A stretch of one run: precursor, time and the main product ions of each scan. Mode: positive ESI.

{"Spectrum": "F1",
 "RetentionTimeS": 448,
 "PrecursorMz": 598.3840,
 "mz": [598.3817,562.3721,562.8730,131.0746,563.3817,117.0957,563.8795,103.0799,294.1171,175.1367,595.3726,279.2353,259.1450,327.1913],
 "y": [999,212,110,91,46,21,18,17,17,14,13,12,12,11]}

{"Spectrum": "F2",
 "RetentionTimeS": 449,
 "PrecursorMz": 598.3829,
 "mz": [598.3826,562.3728,562.8728,131.0744,563.3753,175.1389,569.3776,103.0797,157.1028,81.0356,563.8730,89.0630,569.8840,595.2861],
 "y": [999,172,79,65,27,15,14,13,12,11,11,11,10,10]}

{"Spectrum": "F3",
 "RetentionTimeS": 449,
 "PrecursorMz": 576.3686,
 "mz": [576.3685,540.3596,540.8615,131.0751,541.3653,117.0947,541.8625,542.3573,175.1377,573.3786,201.1007,371.2432,259.1425,151.0765],
 "y": [999,238,130,57,51,28,20,19,18,16,14,13,13,12]}

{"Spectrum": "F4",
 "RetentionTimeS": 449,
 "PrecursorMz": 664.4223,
 "mz": [664.4225,628.4088,628.9064,661.4631,117.0973,131.0752,635.4128,175.1367,99.0864,377.1791,389.2550,103.0795,435.2215,157.1252],
 "y": [999,44,42,39,34,34,31,28,27,20,19,18,17,17]}

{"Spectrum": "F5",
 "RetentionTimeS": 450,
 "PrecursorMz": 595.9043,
 "mz": [562.3738,131.0744,562.8716,117.0949,103.0805,569.8818,569.3837,175.1368,594.2906,563.3828,592.9026,487.3274,151.0804,294.1208],
 "y": [999,736,711,491,261,237,218,217,212,175,148,145,125,109]}

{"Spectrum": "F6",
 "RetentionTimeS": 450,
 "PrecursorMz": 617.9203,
 "mz": [584.3839,584.8811,131.0759,175.1384,117.0949,591.3901,585.3856,615.3737,521.2950,580.3362,233.1783,614.9037,591.8928,616.3830],
 "y": [999,412,402,343,340,270,203,199,152,148,135,133,131,130]}

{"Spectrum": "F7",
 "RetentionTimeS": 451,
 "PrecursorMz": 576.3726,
 "mz": [576.3677,540.3583,540.8615,131.0745,117.0942,541.3632,547.8663,233.1774,175.1380,375.1982,540.3126,573.3783,389.2546,541.8585],
 "y": [999,132,63,33,23,23,22,20,16,12,12,11,11,10]}

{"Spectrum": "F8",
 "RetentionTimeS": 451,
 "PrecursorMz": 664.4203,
 "mz": [664.4199,662.3992,628.4019,628.8827,635.4224,639.3900,549.3172,661.4593,131.0736,117.0946,636.4147,435.2221,336.1853,629.3775],
 "y": [999,888,51,36,34,33,32,32,31,28,25,24,22,22]}

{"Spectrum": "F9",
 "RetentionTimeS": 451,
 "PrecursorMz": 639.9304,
 "mz": [165.0936,636.4236,117.0939,606.3925,469.3661,636.9200,465.3712,214.1461,196.1393,638.3550,233.1756,606.8884,333.1532,314.2039],
 "y": [999,937,721,646,505,492,406,391,379,360,353,342,327,321]}

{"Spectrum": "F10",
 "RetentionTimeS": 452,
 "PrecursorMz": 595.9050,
 "mz": [569.3801,131.0738,117.0944,562.3730,569.8797,562.8751,593.3602,477.2691,175.1349,103.0429,535.3164,361.1846,419.2222,594.2878],
 "y": [999,880,860,782,722,589,551,504,502,459,459,399,399,361]}

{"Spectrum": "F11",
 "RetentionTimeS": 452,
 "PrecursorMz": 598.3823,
 "mz": [598.3824,569.3763,117.0953,562.3707,569.8829,562.8769,477.2663,419.2276,175.1363,563.3798,361.1860,103.0428,131.0755,313.1995],
 "y": [999,28,25,23,22,20,17,15,13,12,12,10,10,10]}

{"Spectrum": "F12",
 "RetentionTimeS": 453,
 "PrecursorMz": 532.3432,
 "mz": [532.3421,496.3318,496.8349,497.3362,131.0728,497.8377,313.2057,461.2771,117.0950,389.2532,174.0940,259.1390,288.1576,403.2384],
 "y": [999,498,276,77,69,23,23,21,18,18,17,17,15,14]}

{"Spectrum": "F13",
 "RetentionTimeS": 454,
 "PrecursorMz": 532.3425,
 "mz": [532.3429,496.3309,496.8329,497.3339,131.0750,497.8430,403.2325,117.0939,103.0791,230.1203,313.1993,389.2521,259.1421,461.2784],
 "y": [999,439,280,77,74,25,21,18,15,14,14,13,13,13]}

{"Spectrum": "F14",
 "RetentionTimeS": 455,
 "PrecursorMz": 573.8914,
 "mz": [547.3635,117.0954,540.3618,175.1357,103.0411,549.3193,547.8674,540.8613,131.0748,375.1960,491.2803,433.2442,434.2503,389.2578],
 "y": [999,878,855,650,610,610,549,439,398,396,385,382,371,351]}

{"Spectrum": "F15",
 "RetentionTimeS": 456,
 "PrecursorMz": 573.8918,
 "mz": [117.0951,547.3643,540.3597,547.8719,433.2438,540.8582,103.0414,549.3220,375.2042,276.0655,233.1803,317.1538,491.2791,175.1352],
 "y": [999,859,716,642,616,506,466,441,386,366,359,357,352,285]}

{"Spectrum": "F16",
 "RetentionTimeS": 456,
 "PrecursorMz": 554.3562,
 "mz": [554.3556,518.3457,518.8591,525.3513,526.3571,175.1381,447.2562,131.0741,184.0794,389.2253,99.0861,525.8602,117.0603],
 "y": [999,38,34,33,29,26,25,21,16,16,13,13,12]}

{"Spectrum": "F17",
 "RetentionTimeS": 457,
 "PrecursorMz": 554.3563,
 "mz": [554.3561,525.3486,525.8526,518.3465,389.2173,447.2568,99.0853,175.1387,331.1714,518.8437,131.0737,519.8397,117.0913,389.2558],
 "y": [999,41,28,23,20,20,16,16,13,13,13,12,12,11]}

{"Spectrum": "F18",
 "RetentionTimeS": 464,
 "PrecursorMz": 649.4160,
 "mz": [649.4165,335.2576,117.0956,175.1368,620.4140,613.4016,613.9082,463.2516,621.4205,103.0431,289.1296,620.9132,233.1767,637.3712],
 "y": [999,45,38,37,23,21,19,18,16,15,15,15,14,13]}

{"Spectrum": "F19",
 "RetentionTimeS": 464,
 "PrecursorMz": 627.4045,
 "mz": [627.4028,117.0948,175.1364,598.4017,419.2278,591.3958,535.3115,591.8930,233.1805,598.9053,335.1899,361.1878,131.0753,103.0442],
 "y": [999,34,28,21,19,18,18,17,17,16,15,15,14,12]}

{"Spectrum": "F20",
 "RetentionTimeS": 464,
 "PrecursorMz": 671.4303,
 "mz": [671.4299,117.0950,642.4242,175.1375,623.3577,565.3154,449.2353,348.2910,642.9338,313.1991,349.2981,389.2526,233.1774,635.4205],
 "y": [999,41,32,30,21,21,20,18,17,16,14,13,13,13]}

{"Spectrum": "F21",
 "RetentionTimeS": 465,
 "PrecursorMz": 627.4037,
 "mz": [627.4030,117.0949,175.1378,535.3094,598.4046,477.2663,591.3889,103.0431,593.3519,598.9012,419.2257,233.1797,361.1888,389.2558],
 "y": [999,26,21,18,17,15,15,15,14,14,13,11,10,9]}

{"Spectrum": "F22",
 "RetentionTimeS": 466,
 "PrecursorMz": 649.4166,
 "mz": [649.4166,471.3822,117.0957,620.4160,579.3405,405.2116,347.1720,335.2557,647.4047,175.1349,620.9229,637.3765,103.0442,613.4092],
 "y": [999,42,30,26,20,19,19,18,18,18,17,17,17,16]}

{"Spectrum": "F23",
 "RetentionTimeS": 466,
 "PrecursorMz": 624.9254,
 "mz": [622.0285,621.4207,598.4029,175.1358,117.0949,361.1873,591.3842,477.2664,419.2287,115.0796,233.1767,593.3511,389.2558,103.0432],
 "y": [999,588,559,494,488,411,367,365,303,296,283,248,234,228]}

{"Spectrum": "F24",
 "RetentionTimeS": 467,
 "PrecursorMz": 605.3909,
 "mz": [605.3898,165.0952,576.3836,117.0941,175.1373,576.8866,491.2868,433.2404,103.0423,375.2008,602.3862,549.3267,99.0841,389.2528],
 "y": [999,65,24,24,19,18,18,18,18,16,15,15,15,12]}

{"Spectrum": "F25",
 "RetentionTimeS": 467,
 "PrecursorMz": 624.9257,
 "mz": [622.0287,621.4142,175.1369,233.1775,103.0436,598.3961,313.2032,535.3131,593.3535,117.0942,131.0734,477.2679,157.1060,108.0921],
 "y": [999,983,645,478,431,431,395,376,347,331,328,307,294,281]}

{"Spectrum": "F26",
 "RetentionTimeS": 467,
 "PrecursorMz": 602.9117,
 "mz": [165.0954,576.3887,103.0424,175.1369,491.2843,433.2393,117.0929,375.2033,157.1254,115.0799,576.8953,599.3915,371.2430,577.3879],
 "y": [999,848,839,830,807,757,689,684,668,637,632,577,540,486]}

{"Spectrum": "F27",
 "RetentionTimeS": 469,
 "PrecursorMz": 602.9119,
 "mz": [576.3865,165.0955,117.0940,317.1607,175.1345,433.2427,491.2858,576.8975,599.4124,569.3760,549.3268,103.0423,601.3623,547.6953],
 "y": [999,903,769,749,721,700,549,549,519,445,443,390,362,344]}

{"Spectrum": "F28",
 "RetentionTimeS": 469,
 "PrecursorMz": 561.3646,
 "mz": [561.3629,525.3559,525.8576,131.0738,526.3563,558.3600,558.6910,558.0236,559.0302,175.1385,145.0909,461.2789,526.8513,103.0806],
 "y": [999,339,292,107,70,69,60,55,48,42,29,28,27,24]}

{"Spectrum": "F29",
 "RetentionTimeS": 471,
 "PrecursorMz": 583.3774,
 "mz": [583.3774,554.3766,554.8800,117.0945,331.1723,547.3627,447.2589,389.2515,175.1360,505.3011,547.8647,233.1776,157.1082,564.3509],
 "y": [999,42,33,30,22,14,14,13,13,13,13,12,12,11]}

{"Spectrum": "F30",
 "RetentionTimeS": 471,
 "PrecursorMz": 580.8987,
 "mz": [554.3755,447.2609,117.0955,554.8766,175.1354,547.8746,389.2191,233.1760,579.3445,117.0594,555.3702,331.2065,547.3601,313.2007],
 "y": [999,521,393,314,270,258,249,223,222,207,191,182,176,170]}

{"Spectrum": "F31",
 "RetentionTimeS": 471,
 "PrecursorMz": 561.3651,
 "mz": [561.3629,525.3536,558.0247,558.3596,525.8525,559.3745,526.3562,131.0743,117.0956,558.7020,389.2574,175.1383,559.0326,108.0908],
 "y": [999,535,244,217,217,115,108,85,71,67,54,53,51,46]}

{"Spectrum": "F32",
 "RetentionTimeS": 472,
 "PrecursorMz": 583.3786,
 "mz": [583.3778,554.3796,554.8766,447.2612,389.2159,117.0954,175.1396,389.2483,563.3386,505.3062,117.0596,233.1797,313.2029,564.3458],
 "y": [999,58,33,32,28,25,19,19,17,15,13,13,11,10]}

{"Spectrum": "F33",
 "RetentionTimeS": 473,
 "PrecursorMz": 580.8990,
 "mz": [117.0947,554.3704,554.8785,175.1358,117.0570,389.2207,563.3438,447.2581,505.2871,131.0728,339.2959,389.2534,555.3823,331.2098],
 "y": [999,897,691,492,485,388,386,371,359,340,322,322,310,269]}

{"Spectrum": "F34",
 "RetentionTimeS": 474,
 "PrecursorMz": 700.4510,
 "mz": [700.4496,117.0958,175.1363,449.2376,131.0742,664.4382,233.1791,671.4622,623.3526,184.0785,157.1089,664.9517,565.3228,507.2792],
 "y": [999,51,34,21,20,20,18,17,17,15,15,15,14,14]}

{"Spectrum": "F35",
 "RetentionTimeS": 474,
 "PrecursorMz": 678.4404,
 "mz": [678.4374,676.4124,175.1367,117.0949,642.4259,642.9305,131.0757,649.4316,233.1758,103.0430,313.2024,649.9406,463.2534,115.0779],
 "y": [999,81,42,42,37,32,24,23,21,20,19,19,18,16]}

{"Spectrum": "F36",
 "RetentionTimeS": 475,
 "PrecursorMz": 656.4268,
 "mz": [656.4236,620.4175,131.0733,175.1375,596.0659,620.9192,621.4092,651.3957,313.1979,186.1311,117.0929,157.1271,419.2280,627.4238],
 "y": [999,34,33,28,25,18,17,16,16,16,15,14,14,14]}

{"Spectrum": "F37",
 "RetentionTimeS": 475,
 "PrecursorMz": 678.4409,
 "mz": [678.4370,117.0949,676.4123,175.1366,103.0439,131.0755,649.4293,405.2154,99.0846,389.2521,233.1809,521.3033,642.4243,579.3356],
 "y": [999,54,40,25,21,19,19,17,17,17,16,14,14,13]}

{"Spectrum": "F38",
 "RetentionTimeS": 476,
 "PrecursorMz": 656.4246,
 "mz": [656.4247,117.0957,175.1368,157.1263,627.4169,620.9081,651.3903,389.2527,131.0742,620.4156,419.2290,477.2696,535.3096,596.0626],
 "y": [999,39,34,23,22,18,18,16,16,16,15,15,14,14]}

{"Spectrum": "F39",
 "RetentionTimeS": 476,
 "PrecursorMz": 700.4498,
 "mz": [700.4503,117.0954,175.1366,131.0745,623.3620,681.4008,233.1795,671.4465,103.0442,565.3184,671.9504,507.2697,158.0757,389.2543],
 "y": [999,43,30,23,21,19,19,18,17,17,16,14,14,14]}

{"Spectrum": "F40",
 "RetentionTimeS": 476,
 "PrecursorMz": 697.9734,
 "mz": [694.4633,117.0954,694.9675,175.1357,233.1806,695.4656,507.2800,693.9661,157.1066,313.2054,623.3602,157.1270,291.2238,671.4465],
 "y": [999,659,449,394,259,245,171,160,155,155,152,146,145,143]}

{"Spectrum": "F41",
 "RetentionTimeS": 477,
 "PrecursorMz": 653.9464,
 "mz": [117.0949,175.1380,233.1783,627.4242,620.4097,389.2523,419.2285,650.4292,651.3988,361.1861,103.0428,477.2722,99.0845,313.1984],
 "y": [999,695,447,447,374,350,344,296,289,285,273,260,258,258]}

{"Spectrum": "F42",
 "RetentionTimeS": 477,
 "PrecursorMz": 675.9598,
 "mz": [117.0951,175.1368,672.4522,405.2091,672.9496,389.2503,186.1293,579.3392,115.0791,233.1772,131.0766,103.0435,157.1078,347.1711],
 "y": [999,751,564,454,366,356,348,328,306,304,300,298,292,281]}

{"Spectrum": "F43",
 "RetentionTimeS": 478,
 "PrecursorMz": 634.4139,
 "mz": [634.4107,117.0945,375.2022,175.1362,605.4095,598.4005,433.2473,157.1260,605.9044,337.2364,607.3622,131.0756,103.0430,233.1774],
 "y": [999,34,26,23,22,20,19,19,18,17,17,16,15,15]}

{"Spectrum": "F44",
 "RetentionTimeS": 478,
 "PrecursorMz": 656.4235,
 "mz": [656.4235,117.0953,175.1356,419.2291,627.4244,361.1833,389.2563,535.3074,651.3948,627.9263,103.0418,536.3148,593.3578,477.2636],
 "y": [999,39,35,20,19,19,17,17,16,14,13,12,12,12]}

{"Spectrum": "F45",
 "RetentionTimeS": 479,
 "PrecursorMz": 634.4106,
 "mz": [634.4109,117.0950,375.2018,605.4092,103.0425,491.2856,175.1370,549.3230,605.9127,433.2462,607.3700,389.2568,233.1779,313.1991],
 "y": [999,35,24,23,22,22,19,18,16,16,13,12,12,12]}

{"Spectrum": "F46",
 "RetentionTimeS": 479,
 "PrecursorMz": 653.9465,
 "mz": [117.0950,175.1355,103.0427,650.4399,419.2247,477.2726,651.3882,593.3494,233.1769,157.1235,255.1601,627.4205,361.1840,650.9333],
 "y": [999,670,579,555,479,443,435,388,343,342,310,304,283,267]}

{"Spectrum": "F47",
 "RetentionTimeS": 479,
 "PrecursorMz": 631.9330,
 "mz": [117.0946,605.4127,607.3674,175.1348,375.1986,233.1789,549.3275,433.2424,186.1281,605.9091,103.0436,115.0812,491.2829,628.4317],
 "y": [999,793,678,633,619,586,549,466,406,392,378,361,361,349]}

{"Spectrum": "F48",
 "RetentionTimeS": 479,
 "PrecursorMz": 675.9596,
 "mz": [672.4523,175.1358,117.0950,672.9495,131.0740,671.9415,637.3764,347.1713,673.4490,649.9422,463.2527,405.2098,649.4360,642.3987],
 "y": [999,513,495,493,269,228,222,220,218,214,203,200,189,188]}

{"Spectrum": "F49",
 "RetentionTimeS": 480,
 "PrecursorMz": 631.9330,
 "mz": [117.0956,175.1361,605.4098,103.0435,491.2852,375.2054,605.9083,549.3286,607.3621,233.1779,331.2099,628.9269,317.1637,628.4277],
 "y": [999,769,727,703,574,468,435,426,384,332,312,312,310,298]}

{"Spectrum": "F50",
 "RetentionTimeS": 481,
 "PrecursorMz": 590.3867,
 "mz": [590.3831,554.3737,554.8738,555.3759,533.0233,131.0737,532.6876,389.2544,447.2923,555.8870,331.2092,117.0961,189.1154,133.0894],
 "y": [999,319,214,109,44,42,39,36,31,29,28,21,21,20]}

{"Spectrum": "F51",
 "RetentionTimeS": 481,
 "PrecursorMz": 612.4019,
 "mz": [612.3960,552.0316,117.0944,583.3948,175.1380,279.2327,87.0476,583.8969,552.3677,576.8910,123.1242,157.1243,584.3898,135.1216],
 "y": [999,47,44,31,27,22,21,20,20,20,18,16,15,14]}

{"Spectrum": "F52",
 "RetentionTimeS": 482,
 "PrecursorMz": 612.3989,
 "mz": [612.3987,389.2178,583.8975,583.3947,117.0585,175.1361,563.3450,117.0973,233.1762,331.1805,331.2136,505.2971,313.1970,157.1260],
 "y": [999,30,25,24,21,18,18,18,14,14,14,12,12,11]}

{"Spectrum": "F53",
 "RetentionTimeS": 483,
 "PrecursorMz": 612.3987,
 "mz": [612.3980,583.3950,117.0952,583.8987,117.0602,389.2170,447.2578,331.2152,389.2539,99.0859,175.1356,447.2975,313.2004,576.3820],
 "y": [999,51,46,36,22,21,21,21,20,18,18,15,13,13]}

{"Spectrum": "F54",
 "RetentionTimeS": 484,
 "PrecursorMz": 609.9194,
 "mz": [583.3959,117.0950,583.8987,175.1353,505.3001,563.3397,607.3895,117.0595,99.0861,175.1007,389.2144,389.2556,331.1773,447.2564],
 "y": [999,901,520,434,398,396,383,352,334,307,307,294,285,283]}

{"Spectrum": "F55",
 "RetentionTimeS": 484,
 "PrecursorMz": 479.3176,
 "mz": [479.3172,477.2982,165.0952,121.1048,187.0778,135.1190,223.0670],
 "y": [999,323,195,59,57,42,37]}

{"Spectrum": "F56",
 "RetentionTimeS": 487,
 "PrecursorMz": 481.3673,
 "mz": [481.3669,479.3154,399.3268,479.2630,165.0972,447.2232,331.2687,395.2915,321.2792],
 "y": [999,791,77,69,53,40,36,36,31]}

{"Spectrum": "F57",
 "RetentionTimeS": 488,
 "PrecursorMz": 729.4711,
 "mz": [729.4711,117.0956,175.1372,233.1776,157.1065,157.1266,447.2921,565.3193,681.4018,389.2518,186.1251,507.2779,99.0852,391.1970],
 "y": [999,47,46,39,29,26,24,23,23,22,21,19,19,19]}

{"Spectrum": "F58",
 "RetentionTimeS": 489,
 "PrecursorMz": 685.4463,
 "mz": [685.4448,117.0951,175.1366,593.3516,103.0423,651.3923,233.1780,419.2275,186.1267,205.1119,313.2014,535.3087,361.1864,447.2963],
 "y": [999,53,34,25,23,22,22,22,22,17,17,17,15,13]}

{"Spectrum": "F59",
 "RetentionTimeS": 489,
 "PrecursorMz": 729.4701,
 "mz": [729.4714,117.0950,175.1377,186.1281,565.3211,681.4044,447.2958,103.0420,389.2549,306.2839,131.0762,331.2104,233.1797,333.1522],
 "y": [999,72,52,31,30,25,25,24,23,22,21,21,19,19]}

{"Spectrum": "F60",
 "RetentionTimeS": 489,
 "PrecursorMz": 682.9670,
 "mz": [117.0955,175.1378,593.3538,233.1784,651.3910,157.1075,477.2704,679.4583,535.3065,419.2243,389.2506,157.1255,103.0429,186.1297],
 "y": [999,703,483,376,358,355,343,325,323,316,302,300,285,278]}

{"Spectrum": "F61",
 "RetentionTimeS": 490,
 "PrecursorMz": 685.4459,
 "mz": [685.4446,117.0948,419.2281,175.1357,651.3926,103.0435,593.3490,535.3088,389.2522,447.2954,313.2012,656.9412,477.2705,157.1228],
 "y": [999,45,32,31,23,22,22,21,20,20,18,18,17,15]}

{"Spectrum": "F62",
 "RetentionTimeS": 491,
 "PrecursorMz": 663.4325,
 "mz": [663.4320,117.0954,175.1365,634.4287,661.4671,491.2860,549.3310,157.1100,389.2539,233.1752,607.3651,433.2435,634.9327,447.2946],
 "y": [999,45,32,28,28,20,20,19,19,18,17,17,16,16]}

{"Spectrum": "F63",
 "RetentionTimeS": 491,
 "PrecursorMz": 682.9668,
 "mz": [117.0948,175.1366,679.4641,679.9576,389.2512,157.1253,103.0425,593.3531,361.1860,99.0839,419.2287,477.2664,535.3104,651.3907],
 "y": [999,885,654,567,544,516,510,481,450,434,411,405,404,395]}

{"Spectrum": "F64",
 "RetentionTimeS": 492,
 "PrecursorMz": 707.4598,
 "mz": [707.4573,117.0954,175.1371,704.4537,704.1245,184.0757,447.2987,103.0431,405.2186,233.1753,131.0739,637.3804,115.0820,695.4224],
 "y": [999,72,64,40,36,36,34,30,27,27,25,24,24,23]}

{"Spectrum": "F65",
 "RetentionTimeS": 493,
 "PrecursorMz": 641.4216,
 "mz": [641.4192,117.0945,175.1372,612.4100,581.3848,581.7173,389.2518,157.1284,612.9149,233.1793,505.3025,563.3372,99.0846,639.4067],
 "y": [999,66,63,51,48,40,32,30,28,25,25,24,21,17]}

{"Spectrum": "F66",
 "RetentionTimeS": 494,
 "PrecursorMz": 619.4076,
 "mz": [619.4073,337.2376,583.3939,583.8969,131.0746,584.3909,279.2364,307.2261,117.0955,338.2410,617.3943,99.0852,616.3843,217.1980],
 "y": [999,802,252,205,147,136,131,124,117,105,67,63,62,58]}

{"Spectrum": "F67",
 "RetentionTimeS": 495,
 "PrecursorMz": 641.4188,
 "mz": [641.4189,612.4136,117.0951,175.1358,612.9171,389.2571,581.3845,117.0576,505.2958,313.2019,233.1776,389.2180,621.3865,331.1746],
 "y": [999,62,59,31,28,26,21,19,19,19,18,18,17,17]}

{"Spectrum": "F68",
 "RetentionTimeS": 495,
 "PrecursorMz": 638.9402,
 "mz": [117.0945,447.2596,612.4130,612.9218,175.1370,117.0587,563.3411,389.2549,581.3805,99.0841,157.1075,637.4307,505.2984,389.2195],
 "y": [999,992,949,786,753,749,562,503,480,413,411,394,359,357]}

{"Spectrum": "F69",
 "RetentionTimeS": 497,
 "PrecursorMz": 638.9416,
 "mz": [612.4165,117.0950,447.2532,635.4066,389.2537,389.2152,175.1382,157.1081,621.3829,563.3451,447.2918,233.1755,505.3361,635.7344],
 "y": [999,976,585,532,500,482,449,444,408,401,394,380,344,331]}

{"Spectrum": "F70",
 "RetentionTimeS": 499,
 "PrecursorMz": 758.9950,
 "mz": [758.9944,117.0951,175.1365,389.2527,233.1786,739.4467,186.1283,99.0840,331.2166,681.4032,313.1989,623.3639,507.2753,447.2929],
 "y": [999,77,54,40,39,37,33,33,32,30,30,29,26,26]}

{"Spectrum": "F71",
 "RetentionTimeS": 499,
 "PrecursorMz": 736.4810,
 "mz": [736.4794,117.0946,186.1268,175.1354,463.2542,405.2095,695.4181,389.2516,233.1766,521.2987,99.0854,157.1085,637.3790,707.4695],
 "y": [999,72,36,35,34,32,32,28,28,23,21,20,20,19]}

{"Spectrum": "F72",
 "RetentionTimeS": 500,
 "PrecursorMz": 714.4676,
 "mz": [714.4665,117.0957,175.1373,535.3091,389.2551,709.4396,157.1252,419.2285,593.3524,103.0427,651.3976,233.1806,157.1075,99.0845],
 "y": [999,51,42,31,27,24,23,23,23,21,21,21,20,20]}

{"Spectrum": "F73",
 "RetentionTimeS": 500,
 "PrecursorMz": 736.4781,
 "mz": [736.4800,117.0954,175.1371,695.4193,186.1297,637.3786,463.2556,389.2562,157.1091,405.2134,579.3316,233.1767,331.2111,99.0839],
 "y": [999,55,44,31,27,24,23,22,22,22,22,21,19,18]}

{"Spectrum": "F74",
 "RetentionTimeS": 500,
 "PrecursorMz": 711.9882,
 "mz": [117.0952,175.1372,103.0426,477.2691,709.4372,651.3910,233.1783,157.1257,313.2013,447.2922,389.2509,685.4706,593.3486,186.1293],
 "y": [999,670,422,385,335,296,291,284,267,247,232,222,204,203]}

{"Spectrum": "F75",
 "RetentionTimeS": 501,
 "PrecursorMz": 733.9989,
 "mz": [117.0949,175.1368,730.4857,233.1779,103.0440,730.9974,579.3384,695.4204,447.2984,389.2549,521.2928,463.2556,405.2130,186.1269],
 "y": [999,764,595,494,486,392,363,344,304,299,292,282,274,255]}

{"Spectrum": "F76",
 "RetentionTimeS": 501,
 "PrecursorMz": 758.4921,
 "mz": [758.4932,117.0958,175.1377,157.1077,186.1282,233.1778,505.3384,389.2558,447.2977,103.0441,99.0847,739.4513,115.0796,623.3538],
 "y": [999,77,42,38,33,33,31,30,30,25,25,25,21,21]}

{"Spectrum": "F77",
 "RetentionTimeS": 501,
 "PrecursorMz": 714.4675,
 "mz": [714.4670,117.0943,175.1380,389.2539,593.3480,709.4307,361.1873,186.1287,157.1084,535.3112,419.2290,331.2099,233.1779,313.1989],
 "y": [999,40,37,25,22,20,20,20,20,19,18,17,17,16]}

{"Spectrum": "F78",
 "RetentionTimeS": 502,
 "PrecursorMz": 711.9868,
 "mz": [117.0948,709.4374,157.1264,419.2261,175.1377,389.2505,186.1259,708.4680,477.2724,651.3918,233.1787,331.2086,535.3071,157.1097],
 "y": [999,845,687,685,682,672,612,574,558,506,503,472,471,431]}

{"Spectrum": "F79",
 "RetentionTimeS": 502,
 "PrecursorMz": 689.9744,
 "mz": [117.0951,175.1367,233.1797,491.2834,103.0427,607.3696,389.2536,447.2982,433.2419,549.3260,665.4068,157.1240,161.0835,313.2046],
 "y": [999,781,462,462,413,388,364,355,347,308,303,281,281,255]}

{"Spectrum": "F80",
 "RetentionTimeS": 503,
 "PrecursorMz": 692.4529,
 "mz": [692.4537,117.0953,175.1368,389.2541,433.2436,375.2011,607.3676,447.2947,549.3223,663.4463,103.0429,665.4106,157.1091,313.2001],
 "y": [999,53,36,35,31,27,25,23,22,22,21,20,20,19]}

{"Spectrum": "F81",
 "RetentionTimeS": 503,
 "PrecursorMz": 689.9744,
 "mz": [175.1362,117.0953,375.1992,607.3685,491.2882,103.0443,233.1798,389.2556,433.2424,115.0780,549.3292,665.4065,447.2945,331.2115],
 "y": [999,827,530,523,502,480,473,466,466,439,432,417,396,383]}

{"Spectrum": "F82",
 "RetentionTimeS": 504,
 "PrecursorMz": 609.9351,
 "mz": [117.0949,389.2507,175.1365,447.2962,606.7178,563.3779,505.3313,331.2137,313.2025,606.3937,233.1821,506.3388,371.2431,607.0598],
 "y": [999,788,606,573,536,494,424,401,383,381,263,263,224,219]}

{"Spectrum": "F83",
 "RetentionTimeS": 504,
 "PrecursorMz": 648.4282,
 "mz": [648.4265,612.4134,612.9175,645.7498,645.4154,645.4732,646.0859,586.7200,613.4175,117.0941,175.1364,590.7245,646.4794,131.0743],
 "y": [999,301,259,227,220,175,116,91,85,80,74,73,71,67]}

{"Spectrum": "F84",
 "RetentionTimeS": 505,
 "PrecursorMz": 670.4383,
 "mz": [670.4400,117.0953,641.4391,389.2172,175.1380,389.2523,621.3787,233.1807,641.9442,447.2610,157.1265,186.1277,117.0597,505.3340],
 "y": [999,68,34,32,28,23,22,22,22,21,21,21,21,20]}

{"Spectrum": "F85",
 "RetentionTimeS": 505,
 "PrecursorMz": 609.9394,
 "mz": [117.0948,175.1373,447.2935,389.2513,606.7269,331.2147,369.3550,563.3826,313.2044,607.0449,233.1790,583.3287,99.0849,448.2919],
 "y": [999,875,860,760,666,610,556,530,441,422,396,370,366,366]}

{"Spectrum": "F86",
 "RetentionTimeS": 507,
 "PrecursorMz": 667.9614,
 "mz": [665.1011,665.4334,117.0957,664.7633,175.1358,641.4409,665.7651,563.3428,389.2174,447.2616,447.2973,233.1808,664.4507,621.3903],
 "y": [999,794,671,659,501,349,348,322,314,314,291,275,220,213]}

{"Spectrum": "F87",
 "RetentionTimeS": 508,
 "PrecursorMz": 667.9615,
 "mz": [664.7675,665.0980,665.4391,117.0945,175.1372,664.4557,117.0603,505.2981,665.7673,233.1782,447.2598,610.4080,641.4459,563.3462],
 "y": [999,874,687,577,507,484,279,255,247,243,234,231,218,201]}

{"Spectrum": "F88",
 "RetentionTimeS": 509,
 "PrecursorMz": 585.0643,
 "mz": [117.0946,389.2536,582.3804,495.2769,447.2965,313.2026,581.7158,519.2564,505.3330,583.3926,582.0515,175.1344,437.2446,567.3084],
 "y": [999,823,798,672,655,600,600,558,512,495,453,441,420,411]}

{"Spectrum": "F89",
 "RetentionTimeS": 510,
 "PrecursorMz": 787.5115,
 "mz": [787.5131,117.0955,175.1372,233.1784,739.4542,447.2936,681.4028,389.2498,157.1080,449.2397,115.0796,186.1283,505.3350,157.1249],
 "y": [999,101,54,44,34,30,30,28,26,26,25,25,25,24]}

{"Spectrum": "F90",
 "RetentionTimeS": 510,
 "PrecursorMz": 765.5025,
 "mz": [765.5010,117.0954,186.1289,175.1379,637.3760,447.2975,233.1768,695.4197,389.2567,157.1067,99.0836,313.2025,579.3353,753.4642],
 "y": [999,62,54,46,37,33,32,31,30,28,23,23,22,22]}

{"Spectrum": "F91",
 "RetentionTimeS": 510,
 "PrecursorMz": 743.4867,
 "mz": [743.4879,117.0957,175.1366,389.2545,233.1794,186.1268,157.1074,505.3327,447.2954,477.2693,709.4362,593.3544,419.2237,651.3966],
 "y": [999,74,46,30,30,28,28,28,27,26,26,26,24,21]}

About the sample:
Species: Mus musculus
Acquired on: impact
This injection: latitude and longitude as deposited: 32.84 N, 117.26 W; time: day 10 post-infection; infection phase: post; material: feces; extract: 50% methanol; method: LC-MS C18 positive ESI, maXis Impact; health: Chagas disease (infected); treatment: Trypanosoma cruzi infection (CL+Luc)
Tags: Chagas, fecal, Trypanosoma cruzi
